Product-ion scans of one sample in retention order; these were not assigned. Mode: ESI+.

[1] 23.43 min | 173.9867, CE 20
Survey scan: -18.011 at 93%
strong [above 10% of base peak]	118.0870

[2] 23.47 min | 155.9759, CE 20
strong [above 10% of base peak]	98.9757

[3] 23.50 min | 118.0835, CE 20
strong [above 10% of base peak]	118.0871

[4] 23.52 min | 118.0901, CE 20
strong [above 10% of base peak]	118.0869

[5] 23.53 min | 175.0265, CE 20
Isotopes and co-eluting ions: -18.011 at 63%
strong [above 10% of base peak]	118.0866

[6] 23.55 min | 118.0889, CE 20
strong [above 10% of base peak]	118.0860

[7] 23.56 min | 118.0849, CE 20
strong [above 10% of base peak]	118.0874

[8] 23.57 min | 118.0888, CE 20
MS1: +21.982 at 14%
strong [above 10% of base peak]	118.0871

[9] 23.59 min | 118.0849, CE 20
strong [above 10% of base peak]	118.0869

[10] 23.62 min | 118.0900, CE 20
strong [above 10% of base peak]	118.0873

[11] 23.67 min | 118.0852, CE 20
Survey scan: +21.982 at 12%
strong [above 10% of base peak]	118.0871

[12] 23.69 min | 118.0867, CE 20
strong [above 10% of base peak]	118.0879

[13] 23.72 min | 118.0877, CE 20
strong [above 10% of base peak]	118.0871

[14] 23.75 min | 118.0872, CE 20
strong [above 10% of base peak]	118.0872

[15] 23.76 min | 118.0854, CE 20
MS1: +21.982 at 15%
strong [above 10% of base peak]	118.0870

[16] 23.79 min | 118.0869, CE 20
strong [above 10% of base peak]	118.0867

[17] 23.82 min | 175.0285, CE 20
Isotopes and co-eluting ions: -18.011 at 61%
strong [above 10% of base peak]	118.0863

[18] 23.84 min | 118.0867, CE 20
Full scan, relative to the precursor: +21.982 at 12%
strong [above 10% of base peak]	118.0865

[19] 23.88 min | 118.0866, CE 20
strong [above 10% of base peak]	118.0873

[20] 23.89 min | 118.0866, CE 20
strong [above 10% of base peak]	118.0871

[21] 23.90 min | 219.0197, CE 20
strong [above 10% of base peak]	98.9753

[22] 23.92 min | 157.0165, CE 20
strong [above 10% of base peak]	98.9751

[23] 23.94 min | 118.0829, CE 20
strong [above 10% of base peak]	118.0863

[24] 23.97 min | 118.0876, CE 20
strong [above 10% of base peak]	118.0858

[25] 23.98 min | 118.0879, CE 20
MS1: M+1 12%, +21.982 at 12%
strong [above 10% of base peak]	118.0869

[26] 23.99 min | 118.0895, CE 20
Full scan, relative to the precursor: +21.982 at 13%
strong [above 10% of base peak]	118.0866

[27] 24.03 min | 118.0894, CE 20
strong [above 10% of base peak]	118.0864

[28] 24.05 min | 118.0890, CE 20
strong [above 10% of base peak]	118.0873

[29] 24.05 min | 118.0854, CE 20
strong [above 10% of base peak]	118.0871

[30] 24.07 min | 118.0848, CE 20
strong [above 10% of base peak]	118.0875

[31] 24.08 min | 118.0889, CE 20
strong [above 10% of base peak]	118.0873

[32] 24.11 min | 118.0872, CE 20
strong [above 10% of base peak]	118.0872

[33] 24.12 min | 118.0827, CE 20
strong [above 10% of base peak]	118.0874

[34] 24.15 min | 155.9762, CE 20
strong [above 10% of base peak]	98.9760

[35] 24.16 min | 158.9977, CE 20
strong [above 10% of base peak]	98.9752

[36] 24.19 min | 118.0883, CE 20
strong [above 10% of base peak]	118.0870

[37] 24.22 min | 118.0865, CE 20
strong [above 10% of base peak]	118.0869

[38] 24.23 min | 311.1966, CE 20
strong [above 10% of base peak]	311.2000

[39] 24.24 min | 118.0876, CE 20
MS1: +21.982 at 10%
strong [above 10% of base peak]	118.0868

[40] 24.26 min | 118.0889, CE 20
strong [above 10% of base peak]	72.0808 118.0867

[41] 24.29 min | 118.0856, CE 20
strong [above 10% of base peak]	118.0868

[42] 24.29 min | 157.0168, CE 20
strong [above 10% of base peak]	98.9756

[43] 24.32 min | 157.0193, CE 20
strong [above 10% of base peak]	98.9757

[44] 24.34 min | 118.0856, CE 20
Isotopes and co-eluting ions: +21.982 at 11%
strong [above 10% of base peak]	72.0811 118.0866

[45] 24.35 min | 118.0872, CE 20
strong [above 10% of base peak]	118.0877

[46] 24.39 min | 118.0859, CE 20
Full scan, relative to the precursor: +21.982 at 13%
strong [above 10% of base peak]	118.0874

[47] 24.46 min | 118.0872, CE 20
strong [above 10% of base peak]	118.0872

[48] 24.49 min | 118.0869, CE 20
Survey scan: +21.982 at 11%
strong [above 10% of base peak]	118.0866

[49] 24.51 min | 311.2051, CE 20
strong [above 10% of base peak]	311.1996

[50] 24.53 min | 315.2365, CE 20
strong [above 10% of base peak]	315.2300

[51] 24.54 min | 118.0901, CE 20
strong [above 10% of base peak]	118.0864

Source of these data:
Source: Homo sapiens
Instrument: Bruker Impact II QqTOF
Preparation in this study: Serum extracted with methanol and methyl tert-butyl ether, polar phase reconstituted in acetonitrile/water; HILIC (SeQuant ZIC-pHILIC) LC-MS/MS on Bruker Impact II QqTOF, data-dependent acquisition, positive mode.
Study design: Serum metabolomics of adults with NAFLD-related cirrhosis, grouped as compensated or decompensated at baseline. The study asks whether serum metabolic signatures support gut microbial signatures of hepatic decompensation.
Run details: clinical group: compensated NAFLD-related cirrhosis; material: serum; method: HILIC; SeQuant ZIC-pHILIC Column; Bruker Impact II QqTOF; chromatography: HILIC; SeQuant ZIC-pHILIC Column
Project: Cirrhosis-related metabolomics study
